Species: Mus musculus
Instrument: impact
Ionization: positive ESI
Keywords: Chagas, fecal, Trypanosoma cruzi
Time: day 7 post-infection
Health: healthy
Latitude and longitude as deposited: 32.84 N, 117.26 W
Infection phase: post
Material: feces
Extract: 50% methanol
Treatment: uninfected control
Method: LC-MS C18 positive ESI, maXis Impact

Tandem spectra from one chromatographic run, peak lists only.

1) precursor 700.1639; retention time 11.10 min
Mass|Relative
99.086|39
117.096|94
157.127|42
175.137|70
233.179|40
373.243|38
375.238|59
380.250|53
389.254|67
402.263|61
409.271|63
431.283|74
433.280|81
438.290|69
447.296|100
460.305|84
460.806|33
467.312|62
489.324|66
489.826|35
491.323|74
496.333|46
505.339|83
518.346|54
525.354|38
547.368|50
549.363|62
563.379|78
607.406|58
621.422|89
665.447|68
679.462|93
696.716|61
696.968|66
697.216|41

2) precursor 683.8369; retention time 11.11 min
Mass|Relative
117.096|52
157.109|22
157.126|21
175.137|42
186.129|28
233.179|26
313.203|27
331.213|23
351.228|27
371.244|29
380.249|52
380.752|21
389.255|75
409.270|80
409.771|30
438.291|79
438.793|35
447.296|95
448.300|21
467.313|75
467.814|34
496.334|66
496.837|35
505.338|82
506.339|26
525.355|49
525.857|24
554.375|32
554.877|20
563.378|74
564.382|21
583.394|20
621.420|75
622.426|21
679.464|100
680.467|35

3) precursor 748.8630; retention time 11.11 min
Mass|Relative
115.080|43
117.096|100
157.128|63
175.137|70
233.179|59
380.249|44
388.247|49
389.254|55
405.247|57
409.272|55
417.265|53
438.292|49
446.288|73
447.296|78
463.292|40
467.312|57
475.309|74
496.331|43
504.331|63
505.336|72
521.332|43
525.352|46
533.349|45
562.369|45
563.378|72
579.373|37
621.420|67
637.415|42
679.462|80
695.458|54
701.484|45
701.814|45
737.504|87
745.505|52
745.844|82
746.174|40

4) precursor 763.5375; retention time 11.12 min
Mass|Relative
99.086|51
115.081|44
117.096|100
133.089|39
157.127|84
175.137|94
186.128|42
233.179|53
313.203|41
380.247|47
381.238|42
389.253|51
391.234|52
409.266|43
410.260|63
438.291|73
439.283|52
447.296|80
467.311|52
468.301|83
496.331|47
497.325|78
505.336|72
507.318|41
525.357|40
526.345|54
555.365|56
563.377|63
584.385|38
621.421|60
623.403|46
679.461|62
681.439|54
737.505|62
739.480|54
759.855|40

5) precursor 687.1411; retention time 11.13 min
Mass|Relative
117.096|5
175.138|3
186.129|2
233.179|2
313.202|2
331.212|2
351.228|3
371.244|2
380.249|5
380.750|2
389.254|6
409.270|6
409.772|3
438.291|7
438.793|3
447.296|8
448.298|2
467.313|7
467.814|3
496.334|6
496.836|3
505.337|7
506.339|2
525.353|4
525.856|2
554.375|3
554.878|2
563.379|6
564.382|2
583.398|2
621.421|7
622.424|2
679.462|8
680.467|3
685.456|2
687.141|100

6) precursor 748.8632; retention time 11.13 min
Mass|Relative
99.086|50
115.081|47
117.096|100
157.127|72
175.137|94
233.179|46
388.246|41
389.253|62
405.250|47
409.271|47
417.267|58
438.290|80
446.289|71
447.295|98
463.291|53
467.313|69
475.309|84
496.334|55
504.330|51
505.335|81
525.352|43
533.349|57
533.854|39
562.372|46
563.380|71
579.375|39
591.393|40
621.420|73
637.418|58
679.461|79
695.459|57
701.477|49
701.817|47
737.504|75
745.508|57
745.843|45

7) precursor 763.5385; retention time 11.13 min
Mass|Relative
99.086|49
115.081|36
117.096|100
157.127|67
175.138|82
186.128|37
233.179|42
380.249|33
381.238|38
389.254|55
391.234|41
409.272|38
410.259|52
438.289|52
439.282|63
447.296|60
449.276|40
467.314|49
468.303|51
496.335|59
497.323|50
497.824|39
505.338|51
526.344|45
526.850|33
555.365|67
563.379|47
565.357|39
584.388|44
621.420|65
623.404|34
679.461|67
681.442|34
737.504|79
739.488|60
760.519|33

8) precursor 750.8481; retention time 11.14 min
Mass|Relative
117.096|7
157.128|4
175.138|4
233.180|3
380.249|4
388.247|5
389.253|4
405.250|4
409.271|4
409.772|3
417.269|5
424.276|3
438.292|5
446.290|6
446.792|3
447.294|6
463.293|3
467.311|4
467.815|3
475.310|7
482.318|3
496.334|4
504.331|6
505.335|5
525.355|3
533.353|4
562.370|4
562.873|3
563.379|5
591.393|3
621.420|5
637.417|3
679.463|5
695.455|3
737.505|6
750.849|100

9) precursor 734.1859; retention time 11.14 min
Mass|Relative
99.086|33
117.096|53
157.128|31
175.138|50
380.248|30
389.255|43
395.256|34
409.270|44
419.265|47
424.275|56
438.292|43
447.296|60
453.297|50
467.312|43
477.307|35
482.318|41
482.820|32
496.335|31
505.336|48
511.340|37
535.347|37
540.360|33
563.381|42
569.380|30
593.388|37
621.419|34
651.430|40
679.466|51
686.806|51
687.141|69
687.476|51
709.475|41
730.833|75
731.169|100
731.504|81
731.839|37

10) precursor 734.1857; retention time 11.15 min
Mass|Relative
99.086|35
117.096|89
157.126|43
175.137|71
186.129|38
233.179|47
361.223|38
380.248|38
389.254|52
395.254|40
409.267|55
419.263|53
424.273|48
438.288|51
447.293|69
453.296|68
467.309|61
477.304|44
482.316|56
496.332|44
505.337|57
511.337|49
535.344|42
540.356|39
563.375|59
621.418|55
651.431|54
679.458|65
686.807|57
687.140|78
687.474|41
709.472|54
730.834|58
731.167|100
731.500|69
731.835|37

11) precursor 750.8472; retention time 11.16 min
Mass|Relative
99.086|3
117.095|5
157.127|4
175.137|4
347.207|3
380.250|4
388.245|4
389.253|4
405.248|5
409.270|5
417.268|5
438.291|5
446.288|6
446.791|3
447.293|6
463.289|3
467.311|5
475.308|6
475.812|3
496.330|4
504.329|6
504.831|3
505.335|6
521.330|3
533.348|5
533.854|3
562.367|4
563.376|5
579.370|3
591.389|3
621.419|4
637.413|3
679.459|5
695.459|3
737.505|5
750.848|100

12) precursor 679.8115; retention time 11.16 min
Mass|Relative
87.050|27
99.086|20
108.091|20
115.080|30
117.096|78
157.108|22
157.126|31
175.137|60
186.129|26
233.177|35
313.201|29
331.214|26
351.227|18
371.243|25
380.249|41
389.253|78
409.269|58
409.772|20
429.286|18
438.290|65
438.793|22
447.296|100
448.296|19
467.311|64
467.815|24
496.332|40
496.833|20
505.335|91
506.338|23
525.354|29
554.374|30
563.377|83
564.382|21
621.419|78
622.423|24
677.455|18

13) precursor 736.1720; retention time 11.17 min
Mass|Relative
117.096|6
157.126|5
175.137|4
186.128|3
233.178|4
361.222|4
366.230|4
380.249|4
389.254|6
395.255|6
409.269|5
419.265|5
424.275|7
438.289|8
447.296|7
453.295|9
453.799|4
467.313|6
477.304|3
482.316|7
496.334|5
505.334|6
511.335|7
511.839|4
525.349|4
535.348|5
540.358|5
563.378|5
569.381|4
621.418|5
651.430|4
679.461|5
687.140|5
687.472|5
709.472|6
736.172|100

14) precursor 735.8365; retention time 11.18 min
Mass|Relative
117.096|5
157.126|3
175.137|3
233.178|2
361.221|3
380.249|3
389.252|4
395.254|3
409.268|4
419.264|4
424.273|5
438.291|5
447.294|5
453.295|5
453.797|3
467.310|5
477.305|4
482.316|5
482.819|2
496.331|4
505.335|4
511.338|5
511.835|2
525.352|3
540.356|4
554.372|2
563.377|4
569.378|3
593.387|3
621.421|4
651.431|4
679.461|5
686.804|3
687.138|4
709.472|4
735.836|100

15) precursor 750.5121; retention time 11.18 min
Mass|Relative
99.085|3
115.080|2
117.095|5
175.137|4
186.128|2
233.178|2
359.226|3
380.247|3
388.244|3
389.253|4
405.248|3
409.270|3
417.267|4
438.289|4
446.288|5
447.291|4
463.287|2
467.312|3
475.308|5
496.332|3
504.330|4
504.831|2
505.336|4
525.351|2
533.350|3
533.853|2
562.371|3
563.376|4
579.373|2
591.391|3
621.418|4
637.411|3
679.462|4
695.454|3
737.500|4
750.512|100

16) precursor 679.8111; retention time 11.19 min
Mass|Relative
87.050|22
99.086|25
115.080|27
117.096|69
157.125|26
175.136|58
186.127|27
233.178|32
313.200|19
331.212|20
351.226|19
371.243|22
380.248|36
389.253|64
409.269|54
409.771|20
438.290|56
438.791|23
447.295|100
448.297|17
467.310|60
467.813|17
487.324|15
496.334|44
496.834|20
505.335|93
506.340|20
525.353|34
525.852|16
554.372|23
563.376|78
564.379|19
621.418|75
622.420|19
677.414|16
677.455|17

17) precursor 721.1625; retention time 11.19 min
Mass|Relative
99.086|4
117.094|4
157.125|3
175.137|4
373.242|3
375.236|3
389.253|4
402.261|5
409.270|4
431.280|6
433.278|5
438.290|5
438.793|3
447.294|7
460.303|5
467.311|5
489.321|6
489.825|3
496.331|4
505.337|4
518.346|3
525.354|4
547.366|3
563.376|5
607.402|4
621.423|4
665.442|4
679.458|5
701.480|13
701.814|13
702.148|7
702.482|4
718.478|3
718.728|4
718.977|4
721.162|100

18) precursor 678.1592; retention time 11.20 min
Mass|Relative
99.086|22
108.091|16
117.096|55
157.109|17
157.127|24
175.137|47
186.128|20
233.177|23
313.202|18
331.210|16
351.228|21
371.243|19
380.248|39
380.751|16
389.252|51
409.269|49
409.769|18
438.289|65
438.790|21
447.294|67
467.309|42
467.811|17
496.330|47
496.831|18
505.335|53
525.352|37
525.853|20
554.371|21
554.875|18
563.375|44
621.419|44
674.448|17
674.699|92
674.950|100
675.201|70
675.454|47

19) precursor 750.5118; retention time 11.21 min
Mass|Relative
99.085|3
115.080|2
117.095|4
157.127|3
175.137|3
186.128|2
233.177|2
351.227|2
380.246|3
388.246|3
389.253|3
405.249|2
409.270|3
417.266|4
438.288|4
446.286|5
446.792|3
447.293|5
463.289|2
467.312|4
475.307|4
475.813|2
496.331|3
504.328|5
505.336|4
521.331|2
525.351|2
533.349|4
562.371|3
563.377|4
621.420|4
637.413|3
679.461|4
695.453|3
737.503|4
750.512|100

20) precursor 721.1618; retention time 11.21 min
Mass|Relative
99.085|3
117.095|6
175.136|4
179.120|3
373.241|3
375.236|4
380.248|4
389.254|5
402.262|5
409.269|5
431.281|5
433.281|4
438.289|4
447.295|6
460.305|4
460.807|3
467.311|4
489.324|5
489.825|3
491.321|3
496.331|4
505.332|4
518.342|4
525.352|3
549.361|3
563.376|4
607.402|4
621.417|5
665.444|4
679.461|5
701.480|6
701.815|7
702.151|5
718.726|3
718.974|3
721.160|100

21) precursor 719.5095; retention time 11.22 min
Mass|Relative
115.080|22
117.096|41
157.126|19
175.136|41
375.236|22
380.251|24
389.251|32
402.261|23
409.267|33
431.281|25
431.781|19
433.277|34
438.290|30
447.295|36
460.303|30
460.807|19
467.311|33
489.324|30
491.321|29
496.330|21
505.334|28
518.344|23
547.368|21
549.365|27
563.377|31
607.404|25
621.416|31
665.447|33
679.462|43
701.479|39
701.815|31
716.156|68
716.490|100
716.823|82
717.161|38
717.493|19

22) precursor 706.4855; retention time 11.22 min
Mass|Relative
117.096|6
175.137|5
233.178|4
351.227|4
371.241|4
380.247|8
389.251|7
409.269|8
409.770|3
438.290|9
438.793|5
447.295|8
467.311|11
467.811|5
496.331|8
496.832|5
505.335|8
525.351|5
525.851|3
554.372|4
563.377|7
583.395|3
621.418|8
679.459|11
680.463|4
686.803|46
687.138|49
687.472|27
687.807|11
688.140|4
702.814|8
703.148|5
703.228|6
703.479|9
703.725|4
706.485|100

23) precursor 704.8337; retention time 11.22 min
Mass|Relative
389.253|5
409.269|5
438.291|6
447.294|5
467.310|4
496.331|4
505.336|5
563.378|5
621.418|5
679.460|6
686.805|18
687.139|21
687.472|7
701.479|61
701.813|100
702.148|64
702.482|32
702.815|13
703.149|5
703.223|5

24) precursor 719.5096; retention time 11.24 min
Mass|Relative
99.086|38
117.096|74
157.127|37
175.137|58
373.240|48
375.238|38
380.248|36
389.253|55
402.263|51
409.269|37
431.283|58
433.281|49
438.290|55
438.793|33
447.295|71
460.305|58
460.807|40
467.310|54
489.324|71
491.320|43
496.334|48
505.336|64
518.344|44
547.364|44
549.362|45
563.378|58
576.386|36
607.407|44
621.419|58
665.446|48
679.463|57
701.813|40
716.153|65
716.488|100
716.824|63
717.157|42

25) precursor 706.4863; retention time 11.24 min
Mass|Relative
117.096|6
175.137|5
186.129|3
233.179|3
313.202|3
351.228|4
371.244|3
380.247|6
389.253|9
409.270|8
409.770|4
438.290|9
438.791|5
447.295|9
467.311|8
467.813|5
496.334|8
496.839|4
505.336|7
525.352|6
554.373|4
554.875|3
563.377|7
583.392|3
621.420|8
679.461|9
680.463|4
686.803|31
687.140|34
687.475|17
687.808|9
702.817|5
703.228|6
703.478|6
703.733|3
706.487|100

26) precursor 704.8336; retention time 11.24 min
Mass|Relative
117.096|8
157.126|4
175.136|5
380.249|5
389.253|8
409.269|8
438.289|11
447.295|10
467.312|11
467.812|4
496.334|7
496.834|4
505.336|9
525.351|8
563.377|8
621.417|8
679.463|10
686.805|25
687.140|22
687.476|12
701.480|67
701.815|100
702.149|73
702.483|32
702.818|11
702.978|4
703.154|4
703.226|7

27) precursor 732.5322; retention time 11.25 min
Mass|Relative
115.081|45
117.096|94
157.126|45
175.136|68
233.178|57
361.223|55
366.234|48
380.248|52
389.253|60
395.255|60
409.270|74
419.264|61
424.275|78
438.290|75
447.296|89
453.295|100
453.797|43
467.311|75
477.304|56
482.317|84
482.819|42
496.332|61
505.335|65
511.339|59
525.356|41
540.358|63
563.379|59
569.379|50
593.388|46
621.420|74
651.431|51
679.461|82
706.154|49
706.487|84
706.824|76
709.472|81

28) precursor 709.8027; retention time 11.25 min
Mass|Relative
686.806|21
687.140|24
687.475|16
687.809|8
706.152|58
706.487|100
706.822|72
707.156|36
707.488|16
707.821|5

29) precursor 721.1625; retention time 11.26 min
Mass|Relative
117.095|5
175.138|3
233.178|2
373.242|3
375.238|3
380.248|2
389.254|4
402.262|4
409.272|4
431.284|5
431.785|2
433.280|4
438.289|4
438.793|3
447.295|5
460.305|5
460.807|2
467.311|5
467.815|2
489.323|6
489.825|3
491.322|4
496.334|4
496.833|2
505.335|4
518.343|4
518.849|2
525.353|3
547.364|4
549.361|3
563.377|4
607.404|3
621.418|4
665.447|4
679.461|5
721.162|100

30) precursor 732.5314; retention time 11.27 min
Mass|Relative
117.096|76
157.127|44
175.137|70
186.128|40
233.177|45
380.247|46
389.253|53
395.255|60
409.270|70
419.264|49
424.276|66
438.289|71
447.293|64
453.294|83
453.800|46
467.312|55
477.306|52
482.317|72
482.817|39
489.323|39
496.332|55
505.336|63
511.338|69
511.838|45
540.360|49
554.375|42
563.377|55
569.380|43
593.386|54
621.420|68
651.427|43
679.462|69
706.155|61
706.486|100
706.820|81
709.471|60

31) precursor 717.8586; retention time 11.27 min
Mass|Relative
99.086|50
117.096|100
175.138|68
233.179|48
373.241|54
375.236|54
380.248|59
389.254|74
402.262|80
409.269|86
409.772|42
431.283|97
433.278|73
438.293|98
438.792|42
447.292|97
460.302|68
467.312|100
467.814|43
489.322|91
489.827|49
491.322|64
496.331|84
505.336|71
518.346|67
525.354|59
547.366|57
549.362|69
554.378|47
563.378|73
576.386|44
607.404|52
621.418|78
665.445|66
679.460|85
716.153|59

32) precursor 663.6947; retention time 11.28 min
Mass|Relative
87.051|4
99.084|4
117.095|7
133.091|4
157.127|4
175.136|4
226.956|5
388.246|4
410.259|4
417.265|5
419.264|4
424.276|4
438.288|5
453.293|7
460.296|4
467.313|4
468.300|4
497.327|5
505.330|4
511.337|4
512.329|4
525.348|3
526.347|4
533.349|4
541.348|4
548.353|4
562.367|4
563.372|5
570.374|4
599.393|4
663.694|100

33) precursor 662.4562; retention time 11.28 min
Mass|Relative
89.064|38
117.095|51
133.090|69
157.127|40
175.137|64
177.118|31
391.231|34
410.262|33
447.285|35
453.294|34
467.308|35
475.316|37
483.312|39
490.312|45
496.328|46
504.327|33
505.322|31
519.340|45
526.339|32
533.351|40
541.348|36
555.365|42
563.367|36
570.372|31
570.877|33
599.389|32
606.400|45
621.406|49
653.413|32
659.942|43
660.191|100
660.438|52
660.690|47

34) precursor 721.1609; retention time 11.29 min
Mass|Relative
117.096|5
157.126|2
175.136|3
186.128|3
373.240|3
375.235|3
380.249|3
389.253|4
402.261|4
402.762|2
409.269|4
431.282|5
433.279|4
438.291|5
438.791|3
447.292|5
460.303|5
460.804|3
467.311|5
467.813|2
489.322|4
489.827|2
491.319|3
496.330|4
505.336|3
518.344|4
525.351|3
547.364|3
549.361|3
554.371|2
563.379|3
607.403|3
621.418|4
665.445|4
679.461|5
721.161|100

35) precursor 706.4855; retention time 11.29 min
Mass|Relative
117.096|5
157.124|2
175.137|4
186.128|4
233.179|3
313.202|3
331.210|2
351.229|3
371.241|3
380.248|5
380.747|2
389.252|6
409.269|8
409.771|4
438.290|8
438.790|5
447.294|8
467.311|8
467.810|4
496.332|6
496.834|4
505.337|7
525.352|5
525.853|3
554.375|3
554.874|3
563.374|6
564.378|2
583.393|2
621.418|6
679.459|8
680.464|3
686.805|9
687.136|7
687.470|4
706.485|100

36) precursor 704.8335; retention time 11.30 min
Mass|Relative
117.096|34
157.126|15
175.137|25
186.128|19
233.178|15
351.227|15
371.243|16
380.248|33
389.253|36
409.269|43
409.771|16
438.289|40
438.791|20
447.293|45
467.311|41
467.813|20
496.332|34
496.834|23
505.336|43
525.353|35
525.855|15
554.374|21
563.378|42
583.396|14
621.417|41
622.422|16
679.461|42
680.461|17
686.804|31
687.138|28
701.478|58
701.814|100
702.148|65
702.484|30
702.818|14
703.224|17

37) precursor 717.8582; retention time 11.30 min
Mass|Relative
99.085|44
117.095|92
157.127|46
175.137|65
186.128|43
371.241|43
373.239|58
375.237|60
380.249|60
389.252|70
402.260|67
409.269|78
431.281|93
431.783|43
433.277|84
438.290|82
447.293|93
460.302|100
460.806|43
467.311|93
467.812|44
489.322|95
489.823|47
491.318|75
496.329|80
505.336|72
518.345|71
525.353|58
547.367|61
549.362|61
563.377|62
576.385|43
607.404|64
621.419|70
665.443|67
679.461|96

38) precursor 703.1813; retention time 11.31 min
Mass|Relative
117.095|44
157.108|16
175.137|33
186.128|25
233.178|24
313.200|17
331.211|16
351.226|28
371.243|20
380.247|45
380.749|16
389.253|48
409.269|61
409.771|25
429.284|16
438.290|67
438.791|32
447.293|67
467.311|68
467.812|36
496.332|60
496.834|27
505.335|60
525.354|44
525.855|27
554.372|29
554.875|18
563.376|48
564.379|14
583.396|21
621.417|55
622.421|17
679.460|68
680.462|24
700.215|16
701.479|100

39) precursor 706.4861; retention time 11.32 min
Mass|Relative
117.096|5
175.137|4
186.128|3
233.178|2
313.201|2
331.211|2
351.227|3
371.244|2
380.249|5
389.253|6
409.270|8
409.771|3
429.286|2
438.290|9
438.791|4
447.295|8
467.310|9
467.813|5
496.332|7
496.834|4
505.336|7
506.339|2
525.352|6
525.855|3
554.374|5
554.875|3
563.377|6
583.395|2
621.419|7
622.423|2
679.460|7
680.465|3
686.806|4
687.141|4
687.474|2
706.487|100

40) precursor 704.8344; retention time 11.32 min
Mass|Relative
117.096|57
157.109|26
175.137|48
186.128|32
233.178|39
313.201|27
351.228|29
371.244|32
380.249|63
389.253|70
409.270|69
409.771|36
438.291|84
438.791|41
447.295|100
467.311|77
467.813|42
496.332|64
496.832|31
505.336|86
525.351|57
525.855|32
554.371|32
563.378|82
564.382|27
583.394|30
621.419|83
679.460|90
680.466|28
686.805|34
687.135|28
701.481|59
701.816|97
702.148|63
702.482|36
703.227|27
